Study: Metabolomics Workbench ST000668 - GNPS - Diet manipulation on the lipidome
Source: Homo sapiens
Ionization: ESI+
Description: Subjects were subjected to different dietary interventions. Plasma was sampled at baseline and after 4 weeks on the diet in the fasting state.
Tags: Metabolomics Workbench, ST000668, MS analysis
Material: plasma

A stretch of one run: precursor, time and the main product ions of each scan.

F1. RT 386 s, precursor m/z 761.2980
strong (>30%): 184.0726 185.0752
medium (5-30%): 186.0766
weak (<5%): 759.1348

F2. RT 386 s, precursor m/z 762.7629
strong (>30%): 184.0721 185.0752 186.0763
medium (5-30%): 187.0795 760.5693
weak (<5%): 760.1384

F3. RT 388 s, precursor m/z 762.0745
strong (>30%): 184.0725 599.4984 601.5086 740.5184 742.5609
medium (5-30%): 185.0754 186.0767
weak (<5%): 124.9994 187.0799 600.5034

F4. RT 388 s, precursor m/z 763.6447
strong (>30%): 761.5716
medium (5-30%): 184.0724 185.0755 186.0767 599.4976 601.5094 740.5156 742.5592

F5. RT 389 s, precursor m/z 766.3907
strong (>30%): 625.5149
medium (5-30%): 184.0722 339.2878 758.5648 761.5725 762.5748 763.5785

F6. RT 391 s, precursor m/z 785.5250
strong (>30%): 184.0722
medium (5-30%): 185.0750 783.0684
weak (<5%): 124.9992

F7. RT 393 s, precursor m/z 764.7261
strong (>30%): 746.5649
medium (5-30%): 184.0723 579.5308 623.4990

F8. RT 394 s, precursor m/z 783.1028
strong (>30%): 184.0724
medium (5-30%): 185.0751
weak (<5%): 764.5277

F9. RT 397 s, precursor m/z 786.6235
strong (>30%): 184.0717 185.0747
medium (5-30%): 186.0764 782.5606 784.0643

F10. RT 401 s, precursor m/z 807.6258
strong (>30%): 184.0730 792.5869
medium (5-30%): 624.5022 748.4929 784.5824

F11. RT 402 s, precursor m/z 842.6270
strong (>30%): 784.5823 834.5980
medium (5-30%): 184.0727 842.6328

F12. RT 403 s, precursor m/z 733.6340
strong (>30%): 184.0725 717.5829
medium (5-30%): 185.0752 186.0769
weak (<5%): 576.5041

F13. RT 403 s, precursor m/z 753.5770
strong (>30%): 733.6079
medium (5-30%): 184.0723 185.0751 753.5791
weak (<5%): 694.5115 717.5838

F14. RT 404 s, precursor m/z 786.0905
strong (>30%): 184.0731
medium (5-30%): 185.0758 772.5807
weak (<5%): 186.0773

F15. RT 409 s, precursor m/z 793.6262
strong (>30%): 184.0729 750.5399
medium (5-30%): 185.0757 361.2725 387.2875 390.2749 609.5222 652.5349 735.5704 760.5828 784.5840 785.5833
weak (<5%): 791.0489

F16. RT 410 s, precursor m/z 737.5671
strong (>30%): 337.2716 700.5239 737.5735
medium (5-30%): 184.0720 185.0747 186.0766 364.2592 559.5047
weak (<5%): 460.2758

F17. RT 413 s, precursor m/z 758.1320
strong (>30%): 184.0728 744.5854

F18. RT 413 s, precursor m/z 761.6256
strong (>30%): 184.0721 185.0744
medium (5-30%): 124.9994 184.9591 759.1464
weak (<5%): 758.5649

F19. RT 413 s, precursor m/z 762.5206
strong (>30%): 184.0726 185.0753
medium (5-30%): 186.0768 760.1451

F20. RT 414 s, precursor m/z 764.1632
strong (>30%): 184.0725 762.5872
medium (5-30%): 185.0750 186.0766
weak (<5%): 579.5277

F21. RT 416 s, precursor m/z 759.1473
strong (>30%): 184.0726 748.5786
medium (5-30%): 185.0751 733.6130

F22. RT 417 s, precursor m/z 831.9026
strong (>30%): 780.5811
medium (5-30%): 184.0716 759.5643 810.5919 811.5961
weak (<5%): 758.5627

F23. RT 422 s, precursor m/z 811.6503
strong (>30%): 184.0723
medium (5-30%): 185.0751 809.0006
weak (<5%): 124.9994 184.9596 809.6409

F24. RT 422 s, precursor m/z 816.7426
strong (>30%): 184.0726 811.5997
medium (5-30%): 185.0755

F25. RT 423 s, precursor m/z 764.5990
strong (>30%): 764.5914
medium (5-30%): 184.0720 185.0755 186.0771 579.5302 623.5350
weak (<5%): 124.9981 187.0788 361.2661 378.2792 387.2720 387.2883 404.2853 623.5021 623.5634

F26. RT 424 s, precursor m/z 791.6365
strong (>30%): 627.5309 768.5560 776.5543 776.6003
medium (5-30%): 184.0725 185.0754 186.0770 341.3018 359.2559 387.2883 635.5369
weak (<5%): 390.2754 418.3058

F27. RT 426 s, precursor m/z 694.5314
strong (>30%): 579.5306
medium (5-30%): 311.2556 335.2581 337.2730 339.2849 597.4822 615.4966 632.5219 694.5351

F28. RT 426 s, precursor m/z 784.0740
strong (>30%): 184.0728 774.5981
weak (<5%): 579.5330

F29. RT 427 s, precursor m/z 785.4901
strong (>30%): 184.0731
medium (5-30%): 185.0762 774.5981 783.6091

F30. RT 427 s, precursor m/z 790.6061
strong (>30%): 790.6104
medium (5-30%): 184.0727 185.0756 186.0772
weak (<5%): 187.0806 788.6061

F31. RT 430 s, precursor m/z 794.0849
strong (>30%): 184.0726 787.5991
medium (5-30%): 185.0756 653.5459
weak (<5%): 760.5773

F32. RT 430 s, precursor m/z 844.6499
strong (>30%): 786.5980 794.6016
medium (5-30%): 184.0724 844.6463
weak (<5%): 653.5453 787.5991

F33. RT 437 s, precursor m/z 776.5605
strong (>30%): 774.5966 776.5643
medium (5-30%): 184.0725 385.2721 392.2904 635.5358
weak (<5%): 185.0753 508.2789

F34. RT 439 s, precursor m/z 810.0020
strong (>30%): 184.0728 629.5475 770.5995

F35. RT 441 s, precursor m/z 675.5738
strong (>30%): 337.2719 339.2892 623.5004 658.5372
medium (5-30%): 59.0631 131.0878 145.1012 184.0708 201.1655 263.2368 267.2151 269.2251 285.2183 287.2324 311.2592 359.2510 361.2711 641.5076
weak (<5%): 135.1223 163.1428 171.1138 175.1479 185.1278 313.2850 641.4780

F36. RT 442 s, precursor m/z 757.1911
strong (>30%): 361.2724 392.2899 752.5526
medium (5-30%): 184.0720 611.5352 746.5999
weak (<5%): 203.1779 294.3138 307.2985 484.2778

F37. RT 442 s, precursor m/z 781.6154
strong (>30%): 361.2713 752.5544 781.6124
medium (5-30%): 184.0720 392.2900 598.5486 611.5379 722.5423 746.5994 757.5693 757.6158
weak (<5%): 739.6244

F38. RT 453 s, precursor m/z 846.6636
strong (>30%): 788.6122 838.6274
medium (5-30%): 184.0723

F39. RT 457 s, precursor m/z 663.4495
strong (>30%): 337.2720 339.2871 495.2615 551.3232 607.3854 643.5216 660.5504 663.4488
medium (5-30%): 269.2237 287.2349 313.2692 361.2710 363.2853 439.1964 625.5153
weak (<5%): 203.1772 289.2491 383.1403 387.2868

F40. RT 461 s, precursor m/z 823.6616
strong (>30%): 184.0728 811.6624

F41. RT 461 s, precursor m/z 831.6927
strong (>30%): 184.0720 811.6627 823.6343 831.6913
medium (5-30%): 773.6437 811.5922
weak (<5%): 764.5776

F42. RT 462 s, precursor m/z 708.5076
strong (>30%): 607.3882 663.4499 708.5071
medium (5-30%): 495.2625 551.3240
weak (<5%): 439.2009

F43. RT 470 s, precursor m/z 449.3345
strong (>30%): 149.0225
medium (5-30%): 59.0620 167.0324 391.2817
weak (<5%): 191.0693 209.0793 279.1572

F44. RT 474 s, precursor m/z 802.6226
strong (>30%): 184.0726 802.6286
medium (5-30%): 185.0750 640.6124
weak (<5%): 125.0025 183.9739 186.0764 186.0924 186.8306

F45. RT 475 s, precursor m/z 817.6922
strong (>30%): 809.6465 817.6893
medium (5-30%): 184.0725 626.5800 750.5724
weak (<5%): 802.6378 806.5696 809.5773

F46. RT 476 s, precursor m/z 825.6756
strong (>30%): 184.0728 809.6463 813.6774
medium (5-30%): 185.0763 652.5987 750.5731 766.5500 776.5866 777.5886 814.6837 815.6860 817.6878
weak (<5%): 653.5941 759.5665

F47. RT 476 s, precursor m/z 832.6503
strong (>30%): 825.6608
medium (5-30%): 184.0730 813.6796 824.6439 832.6566
weak (<5%): 774.6288 809.6462 814.6837

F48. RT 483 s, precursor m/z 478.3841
strong (>30%): 88.1128 449.3406 449.3621
medium (5-30%): 163.1574 449.2442 449.3158 478.3817
weak (<5%): 449.2778

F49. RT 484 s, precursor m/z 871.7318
strong (>30%): 813.6809 839.6938
medium (5-30%): 184.0725 871.7316
weak (<5%): 839.6225

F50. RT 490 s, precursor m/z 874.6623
strong (>30%): 850.6647 874.6633
medium (5-30%): 184.0723 816.6508
weak (<5%): 827.6930

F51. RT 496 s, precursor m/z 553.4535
strong (>30%): 149.0234 391.2815 553.4553
medium (5-30%): 167.0337 191.0702 209.0806 279.1599 419.3493
weak (<5%): 149.0557
